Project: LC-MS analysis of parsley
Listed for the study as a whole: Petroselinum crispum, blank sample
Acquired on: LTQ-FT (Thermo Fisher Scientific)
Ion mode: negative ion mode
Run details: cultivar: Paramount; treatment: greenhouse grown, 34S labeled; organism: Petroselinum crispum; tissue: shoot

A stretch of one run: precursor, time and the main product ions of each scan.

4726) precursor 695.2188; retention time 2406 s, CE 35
ProductMz: 339.2595, 327.1520, 309.1477, 324.1955, 651.0946, 312.0873, 297.2593, 294.1904, 337.1884
RelativeIntensity: 100, 88, 39, 26, 17, 10, 5, 4, 3

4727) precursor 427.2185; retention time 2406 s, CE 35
ProductMz: 383.3171, 237.1070, 381.2676, 149.0509, 242.9879, 339.4075, 365.3157, 321.2286, 409.2338, 222.8876, 265.2412, 325.2107, 355.2560, 207.8997, 364.3160, 391.2400, 161.0227, 397.1606, 369.2054, 281.2552, 322.0561, 363.2694
RelativeIntensity: 100, 64, 52, 51, 46, 43, 28, 19, 11, 11, 8, 8, 7, 7, 7, 6, 6, 6, 6, 6, 5, 4

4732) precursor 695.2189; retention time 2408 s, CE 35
ProductMz: 339.1185, 327.1459, 309.2450, 324.1279, 651.0706, 312.1860, 297.2646, 357.1754, 677.3083, 337.2476, 294.2055, 279.2119
RelativeIntensity: 100, 87, 35, 24, 20, 8, 7, 5, 4, 4, 4, 3

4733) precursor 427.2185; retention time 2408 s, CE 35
ProductMz: 383.1994, 237.1859, 381.2217, 149.1028, 339.1392, 243.0348, 325.2249, 277.2153, 365.7135, 343.1807, 295.3160, 193.1194, 408.1712, 336.1108, 367.1694, 241.1545, 354.1798, 293.1869, 390.2196, 353.2462, 337.2987, 249.0641
RelativeIntensity: 100, 44, 44, 39, 36, 35, 26, 13, 9, 9, 8, 8, 6, 6, 6, 6, 6, 5, 5, 5, 4, 4

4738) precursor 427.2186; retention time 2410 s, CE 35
ProductMz: 237.1996, 383.3715, 149.0728, 339.3321, 243.0004, 381.2965, 382.6984, 365.3470, 409.2899, 325.2576, 193.1366, 251.1441, 341.2325, 369.4224, 281.1375, 332.0615, 399.0925, 379.7949, 407.9496, 367.1725, 391.1555, 336.3298
RelativeIntensity: 100, 87, 49, 43, 40, 39, 26, 19, 15, 13, 12, 10, 8, 7, 7, 6, 5, 5, 5, 4, 4, 4

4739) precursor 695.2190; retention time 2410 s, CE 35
ProductMz: 339.2051, 327.1644, 309.2053, 324.1961, 340.1578, 328.2891, 312.1116, 310.2150, 297.2584, 325.3029, 337.1473, 294.2086, 357.2206, 279.1147
RelativeIntensity: 100, 88, 36, 27, 17, 16, 8, 6, 6, 5, 4, 4, 4, 3

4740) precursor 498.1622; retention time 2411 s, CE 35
ProductMz: 322.2515, 480.2060, 438.3019, 306.0507, 462.2652, 175.0302, 479.2995, 173.0408, 321.2943, 437.3737, 392.2221, 215.0209, 461.4607, 418.2631, 362.0638, 436.3539, 157.0035, 380.2831, 191.0949, 460.7307, 160.0845, 335.2669
RelativeIntensity: 100, 89, 62, 25, 25, 21, 20, 19, 14, 13, 12, 10, 9, 8, 8, 8, 7, 7, 7, 6, 5, 4

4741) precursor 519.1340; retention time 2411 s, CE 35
ProductMz: 357.1962, 213.1183, 249.1105, 189.0503, 315.0832, 387.2990, 314.0850, 285.1234, 501.2033, 169.0409, 356.1158, 195.0507, 504.2905, 207.0972, 225.1470, 313.1608, 171.0425, 212.0399, 482.9998, 269.1974, 211.0020, 373.2847
RelativeIntensity: 100, 66, 63, 61, 52, 39, 28, 28, 27, 24, 22, 19, 18, 16, 15, 14, 11, 10, 10, 9, 9, 9

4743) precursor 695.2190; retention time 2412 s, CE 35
ProductMz: 339.1320, 327.2153, 309.1708, 324.1877, 340.1028, 328.1957, 312.2034, 297.2038, 310.2625, 325.2669, 337.1459, 357.1394, 294.1908, 279.1490
RelativeIntensity: 100, 91, 42, 29, 15, 11, 8, 6, 6, 5, 4, 4, 3, 3

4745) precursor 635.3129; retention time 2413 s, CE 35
ProductMz: 589.1841, 459.3071, 473.3228, 587.2020, 617.3892, 591.2695, 575.2115, 375.1129, 573.2590, 515.2507, 353.2592, 616.6655, 557.2123, 503.3500, 599.2549, 417.2806, 589.9929
RelativeIntensity: 100, 28, 28, 23, 17, 14, 13, 7, 6, 6, 5, 5, 5, 5, 4, 4, 3

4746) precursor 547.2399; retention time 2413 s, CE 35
ProductMz: 529.2037, 503.1412, 429.1722, 487.3098, 499.2828, 415.2782, 174.9594, 505.3397, 235.0744, 447.1016, 193.0389, 515.2471, 466.3499, 293.1153, 173.0495, 511.0622, 498.4283, 336.8936, 502.5041, 501.2869, 191.0605, 467.3904
RelativeIntensity: 100, 65, 60, 56, 27, 22, 18, 14, 12, 12, 12, 12, 10, 10, 9, 9, 9, 9, 8, 7, 7, 7

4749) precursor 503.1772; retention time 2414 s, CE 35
ProductMz: 485.2197, 399.1941, 459.2347, 327.1477, 417.2180, 443.1483, 174.9637, 160.9197, 157.0127, 173.0795, 385.2120, 456.0444, 423.2734, 488.4416
RelativeIntensity: 100, 25, 19, 18, 18, 17, 7, 7, 7, 6, 4, 4, 3, 3

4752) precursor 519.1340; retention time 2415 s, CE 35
ProductMz: 315.1783, 357.2047, 387.2523, 189.0886, 213.0950, 249.1498, 501.3358, 504.2265, 285.0133, 225.1482, 300.0045, 483.0848, 195.0628, 169.1071, 314.0334, 356.3682, 373.1544, 475.3224, 490.0596, 207.1236, 431.3257, 269.1592
RelativeIntensity: 100, 43, 28, 25, 24, 21, 13, 13, 11, 9, 9, 9, 7, 7, 6, 5, 5, 5, 4, 4, 4, 4

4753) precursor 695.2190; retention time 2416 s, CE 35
ProductMz: 339.1366, 327.1617, 309.0862, 324.1857, 340.2558, 328.1327, 312.1429, 310.1243, 297.2082, 325.1909, 337.2286, 357.2126, 279.1608, 294.1996
RelativeIntensity: 100, 84, 40, 27, 16, 15, 7, 7, 6, 6, 4, 3, 3, 3

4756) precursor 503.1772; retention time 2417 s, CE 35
ProductMz: 485.1268, 399.1544, 443.2083, 459.2448, 417.1993, 327.1674, 175.0779, 157.1071, 161.0873, 467.2985, 457.0639
RelativeIntensity: 100, 24, 24, 24, 22, 21, 13, 6, 5, 3, 3

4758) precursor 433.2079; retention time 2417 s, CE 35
ProductMz: 387.3079, 271.1995, 209.1812, 415.2877, 249.0735, 253.1727, 270.0792, 345.3123, 274.3250, 139.0140, 301.3066, 206.8708, 389.3478, 369.3970, 313.2286, 150.0416, 265.9870, 347.2018, 181.0527
RelativeIntensity: 100, 64, 30, 24, 22, 21, 13, 13, 12, 10, 9, 8, 7, 7, 5, 5, 4, 4, 4

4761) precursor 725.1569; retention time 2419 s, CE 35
ProductMz: 680.9629, 477.1276, 519.1740, 664.4103, 665.5174, 707.3400, 663.6163, 682.2676, 315.3308
RelativeIntensity: 100, 67, 52, 13, 8, 5, 5, 4, 4

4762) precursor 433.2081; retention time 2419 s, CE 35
ProductMz: 387.2738, 415.2347, 271.1014, 389.3455, 253.1983
RelativeIntensity: 100, 11, 11, 9, 3

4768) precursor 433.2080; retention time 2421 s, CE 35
ProductMz: 387.3267, 270.9886, 389.3196, 415.3098, 201.0562, 257.2016, 344.8068, 197.1392, 361.6800, 390.8344, 251.2462, 373.1758, 146.9594, 205.8621, 252.2094
RelativeIntensity: 100, 87, 42, 40, 13, 13, 13, 12, 10, 9, 7, 7, 6, 6, 5

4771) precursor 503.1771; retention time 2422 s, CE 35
ProductMz: 486.2269, 485.3075, 299.0460, 460.2917, 327.2032, 400.2061, 444.1211, 399.3391, 175.0575, 328.2034, 418.2763, 443.2166, 417.3542, 160.9746, 157.0697, 468.2376, 458.2206, 459.3242, 386.4082, 270.9614
RelativeIntensity: 100, 64, 38, 33, 25, 25, 24, 19, 19, 17, 17, 16, 11, 11, 9, 7, 7, 6, 6, 5

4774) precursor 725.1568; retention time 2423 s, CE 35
ProductMz: 707.2802, 682.3914, 519.8789, 549.4059, 708.4356, 665.2184, 681.0971, 666.2968, 689.3892, 531.3565, 623.1077, 603.1238, 563.9645, 478.1994, 664.5022, 635.5157, 639.1792, 687.2589, 567.3286, 620.3372, 690.7955, 550.5593
RelativeIntensity: 100, 42, 32, 31, 28, 28, 27, 23, 16, 15, 14, 13, 13, 12, 11, 11, 11, 11, 10, 10, 10, 9

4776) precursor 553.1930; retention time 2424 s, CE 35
ProductMz: 375.1361, 327.2560, 414.2254, 389.2026
RelativeIntensity: 100, 18, 7, 3

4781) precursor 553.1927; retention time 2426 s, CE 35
ProductMz: 375.1627, 327.2137, 390.2265
RelativeIntensity: 100, 18, 4

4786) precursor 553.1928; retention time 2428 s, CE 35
ProductMz: 375.0175, 327.2213, 390.1605
RelativeIntensity: 100, 16, 5

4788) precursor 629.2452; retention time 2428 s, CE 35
ProductMz: 291.2429, 443.2234, 273.2658, 337.1573, 611.3821, 610.4183, 448.4283, 235.1978, 193.0792, 466.3989, 277.1087, 215.1700, 355.1558, 447.4828, 219.1430, 465.3353, 431.1510
RelativeIntensity: 100, 73, 55, 31, 21, 11, 11, 9, 8, 6, 5, 4, 4, 3, 3, 3, 3

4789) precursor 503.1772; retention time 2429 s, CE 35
ProductMz: 487.2375, 486.1635, 445.3353, 400.2344, 174.9777, 373.1910, 418.2836, 157.0488, 399.2054, 401.1620, 325.2971, 460.2756, 444.3267, 474.4182, 387.4170, 343.3624, 173.0705, 235.0867, 461.2644, 191.0991, 329.3069, 417.2766
RelativeIntensity: 100, 95, 37, 32, 22, 21, 16, 14, 12, 11, 11, 9, 8, 8, 8, 8, 7, 7, 7, 7, 7, 6

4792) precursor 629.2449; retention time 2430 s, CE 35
ProductMz: 291.2678, 443.1234, 273.3064, 337.1328, 611.4095, 610.2840, 466.3469, 448.3542, 192.9854, 447.4874, 277.0858, 465.3278, 235.2050, 217.0674, 309.1038, 509.2924, 585.3349, 467.3936, 219.0956
RelativeIntensity: 100, 76, 46, 34, 20, 20, 13, 10, 8, 8, 6, 5, 4, 4, 4, 4, 3, 3, 3

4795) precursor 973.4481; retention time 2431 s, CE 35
ProductMz: 955.4704, 840.9215, 472.0507
RelativeIntensity: 100, 49, 32

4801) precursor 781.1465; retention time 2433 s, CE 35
ProductMz: 693.1584, 489.1670, 736.9803, 531.2462
RelativeIntensity: 100, 12, 9, 5

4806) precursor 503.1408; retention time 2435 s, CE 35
ProductMz: 485.1577, 399.1861, 473.2074, 417.2650
RelativeIntensity: 100, 53, 15, 9

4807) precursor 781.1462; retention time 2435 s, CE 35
ProductMz: 693.1104, 736.8975, 489.2324, 531.2433, 721.3184
RelativeIntensity: 100, 14, 11, 5, 4

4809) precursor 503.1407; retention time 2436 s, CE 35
ProductMz: 485.1790, 399.2222, 473.2448, 417.2117
RelativeIntensity: 100, 51, 15, 8

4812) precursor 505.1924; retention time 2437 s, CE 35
ProductMz: 487.1786, 486.2084, 400.1654, 401.1351, 474.1094, 399.1742, 475.2771, 459.0938, 445.2372, 418.1879, 419.2282, 325.1710, 175.0981
RelativeIntensity: 100, 89, 39, 29, 16, 15, 11, 9, 7, 6, 5, 4, 4

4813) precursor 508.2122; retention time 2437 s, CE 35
ProductMz: 490.3379, 462.3283, 346.1194, 489.2314, 448.0921, 345.4179, 175.0348, 446.9080, 461.0763, 333.2893, 176.0301, 319.1986, 315.2106, 400.2743, 464.5369, 433.2529, 429.2650, 463.3064, 384.3311, 478.4243, 327.1213, 179.0321
RelativeIntensity: 100, 76, 45, 23, 16, 16, 12, 12, 9, 7, 7, 6, 6, 6, 6, 5, 5, 5, 4, 4, 4, 4

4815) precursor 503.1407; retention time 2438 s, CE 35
ProductMz: 485.1957, 399.1373, 473.1566, 417.1823
RelativeIntensity: 100, 50, 16, 8

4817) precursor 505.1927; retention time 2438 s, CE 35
ProductMz: 486.2182, 487.2255, 400.1852, 401.1809, 474.1840, 475.1470, 399.0756, 459.0875, 418.2607, 445.3184, 485.3084, 419.3056, 175.0208, 235.0827
RelativeIntensity: 100, 88, 37, 27, 15, 14, 11, 8, 7, 6, 6, 4, 4, 3

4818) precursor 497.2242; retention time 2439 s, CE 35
ProductMz: 321.2010, 479.2516, 335.2169, 437.2467, 461.1781, 174.9171, 478.4222, 156.9622, 317.1754, 417.3057, 435.3464, 379.1512, 161.0868, 180.2277, 365.2609, 293.1916, 290.1128, 451.3775, 255.1432, 291.1202, 275.1263, 337.0894
RelativeIntensity: 100, 84, 58, 51, 36, 31, 27, 15, 15, 15, 12, 12, 9, 9, 9, 6, 5, 5, 5, 5, 4, 4

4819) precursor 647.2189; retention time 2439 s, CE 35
ProductMz: 603.3658
RelativeIntensity: 100

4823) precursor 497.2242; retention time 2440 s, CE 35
ProductMz: 479.2210, 321.3656, 437.2986, 461.2546, 335.2360, 175.0637, 379.3180, 161.0961, 417.2976, 365.3949, 157.0989, 180.0469, 451.3274, 435.2624, 317.2349, 453.2003, 391.2397, 409.1834, 273.1988, 452.3580, 334.2916, 377.4128
RelativeIntensity: 100, 94, 67, 58, 41, 33, 21, 20, 18, 14, 13, 12, 11, 11, 10, 10, 9, 8, 7, 5, 4, 4

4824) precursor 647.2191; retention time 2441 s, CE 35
ProductMz: 603.3570, 397.1321
RelativeIntensity: 100, 3

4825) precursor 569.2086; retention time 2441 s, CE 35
ProductMz: 525.3067, 551.4296, 393.3627
RelativeIntensity: 100, 4, 3

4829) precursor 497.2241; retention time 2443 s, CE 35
ProductMz: 321.2644, 479.3791, 437.2196, 175.0342, 335.2959, 461.3055, 161.1338, 379.3529, 417.3600, 435.3324, 391.3280, 365.2990, 453.1853, 327.2470, 157.0403, 334.2667, 216.9365, 361.2652, 252.8146, 275.0673, 409.1604
RelativeIntensity: 100, 96, 63, 28, 28, 26, 15, 14, 12, 10, 9, 9, 6, 5, 5, 5, 4, 4, 4, 3, 3

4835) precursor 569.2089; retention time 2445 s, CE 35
ProductMz: 525.2781
RelativeIntensity: 100

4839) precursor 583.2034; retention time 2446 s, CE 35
ProductMz: 417.2270, 565.3031, 407.2888, 536.5748, 179.0080, 538.7490, 537.3403, 376.3811, 419.2729, 357.1924, 399.1783, 546.7469, 413.2736, 387.3854, 457.1508, 547.3695, 465.3170, 564.1742, 421.2880, 495.1548, 377.3063, 522.2637
RelativeIntensity: 100, 70, 56, 48, 47, 30, 28, 27, 25, 23, 18, 15, 14, 12, 11, 10, 9, 9, 9, 9, 8, 8

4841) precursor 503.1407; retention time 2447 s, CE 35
ProductMz: 486.1895, 485.2644, 400.1750, 399.2617, 474.2464, 473.1809, 418.1974, 417.2102
RelativeIntensity: 100, 40, 39, 29, 15, 6, 6, 4

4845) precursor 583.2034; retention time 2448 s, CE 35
ProductMz: 417.1016, 536.7407, 179.0277, 565.3227, 407.3814, 357.2968, 431.3472, 564.2529, 419.3356, 539.2463, 420.3172, 538.2426, 465.4500, 399.1432, 356.3016, 406.7538, 525.1855, 413.2570, 547.4000, 479.3685, 375.0974, 344.3612
RelativeIntensity: 100, 79, 60, 38, 37, 36, 20, 16, 13, 11, 10, 10, 10, 10, 9, 8, 7, 7, 7, 7, 6, 6

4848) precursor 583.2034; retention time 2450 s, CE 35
ProductMz: 418.2993, 432.3063, 566.2159, 540.3094, 417.2279, 548.2393, 407.3434, 524.2076, 538.3610, 497.4998, 539.4339, 408.3406, 365.9995, 461.3804, 504.6781, 569.5001, 356.8912, 554.2375, 522.5064, 478.7697, 179.0889, 458.3015
RelativeIntensity: 100, 61, 60, 51, 36, 33, 31, 24, 23, 19, 18, 16, 15, 15, 13, 12, 12, 12, 10, 10, 9, 9

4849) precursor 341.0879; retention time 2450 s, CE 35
ProductMz: 179.0188, 136.9806, 164.0857
RelativeIntensity: 100, 37, 10

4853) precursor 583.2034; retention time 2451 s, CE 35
ProductMz: 566.1969, 537.9129, 418.2106, 408.2169, 417.0401, 493.9634, 540.1321, 407.3248, 497.5267, 523.6432, 536.3043, 422.4452, 537.0827, 508.9601, 453.5224, 380.0500, 264.2837, 432.1476, 257.0161, 375.3176, 468.7137, 469.3688
RelativeIntensity: 100, 60, 57, 56, 55, 50, 45, 43, 43, 29, 27, 24, 21, 19, 15, 15, 15, 12, 12, 11, 11, 11

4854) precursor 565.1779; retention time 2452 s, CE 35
ProductMz: 227.0305, 519.2386, 547.2786, 546.3522, 518.5411, 521.3227, 337.2025, 503.3339, 185.1732, 389.2485, 269.1317, 529.2883
RelativeIntensity: 100, 73, 28, 9, 9, 8, 7, 4, 4, 4, 4, 3

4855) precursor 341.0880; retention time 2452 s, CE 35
ProductMz: 179.1071, 137.0483, 164.0606
RelativeIntensity: 100, 34, 10

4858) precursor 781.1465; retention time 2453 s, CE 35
ProductMz: 693.1458, 489.1810, 531.2001, 736.9164
RelativeIntensity: 100, 15, 11, 8

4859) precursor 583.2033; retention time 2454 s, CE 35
ProductMz: 418.3754, 407.1374, 417.1005, 445.8541, 408.1464, 565.4232, 547.1714, 413.2104, 356.1962, 451.3367, 550.0085, 399.3948, 568.2951, 553.7437, 414.1360, 523.2140, 431.4141, 548.3492, 279.1164, 539.9704, 419.3597, 237.1883
RelativeIntensity: 100, 71, 51, 48, 42, 38, 34, 33, 29, 27, 27, 26, 26, 25, 23, 21, 20, 20, 19, 18, 18, 16

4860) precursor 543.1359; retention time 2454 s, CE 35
ProductMz: 499.1727, 525.3337
RelativeIntensity: 100, 4

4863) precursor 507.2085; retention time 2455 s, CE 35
ProductMz: 461.1930, 303.1766, 489.3150, 345.2206, 447.1176, 327.2396
RelativeIntensity: 100, 23, 11, 8, 5, 4

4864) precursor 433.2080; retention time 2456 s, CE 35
ProductMz: 387.2783, 415.2874, 253.0732, 269.1010, 389.2996, 271.0092, 373.0528, 416.1457, 211.2423, 405.4376
RelativeIntensity: 100, 13, 13, 8, 7, 7, 6, 6, 5, 3

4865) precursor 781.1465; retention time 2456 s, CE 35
ProductMz: 694.1227, 489.0935, 738.1004, 764.2604, 490.2953, 531.2645, 620.5447, 532.2589, 737.3681, 448.1588, 721.8899, 606.5024, 659.0469, 500.4429, 285.1662
RelativeIntensity: 100, 14, 11, 10, 10, 8, 8, 8, 7, 7, 6, 5, 4, 3, 3

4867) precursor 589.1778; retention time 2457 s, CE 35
ProductMz: 417.1731, 445.1852, 571.2276, 487.2430, 399.0974, 373.1172
RelativeIntensity: 100, 24, 20, 12, 6, 5

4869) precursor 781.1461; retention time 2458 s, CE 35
ProductMz: 694.2648, 764.5583, 606.3382, 693.5627, 738.2021, 490.2737, 447.2921, 620.2181, 412.2365, 677.4423, 746.3664, 285.2791, 532.3024, 650.4141, 468.2983, 574.5100, 594.4159, 745.6369, 584.1475, 664.4426, 696.2839, 331.3941
RelativeIntensity: 100, 41, 32, 31, 29, 28, 21, 17, 17, 14, 13, 11, 11, 9, 8, 8, 8, 8, 8, 7, 7, 6

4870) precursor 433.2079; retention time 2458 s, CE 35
ProductMz: 387.2308, 415.1607, 253.1017
RelativeIntensity: 100, 7, 7

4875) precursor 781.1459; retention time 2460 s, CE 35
ProductMz: 694.1388, 693.4034, 488.8569, 620.4013, 737.9317, 490.0037, 532.1836, 448.0641, 606.3876, 619.2338, 634.4423
RelativeIntensity: 100, 21, 13, 12, 12, 11, 8, 8, 6, 5, 4

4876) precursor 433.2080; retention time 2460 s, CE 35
ProductMz: 387.2444, 253.1575, 415.0318
RelativeIntensity: 100, 9, 5

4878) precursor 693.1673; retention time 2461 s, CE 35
ProductMz: 489.1467, 285.0776, 488.3870, 327.1174, 531.2800
RelativeIntensity: 100, 56, 18, 11, 9
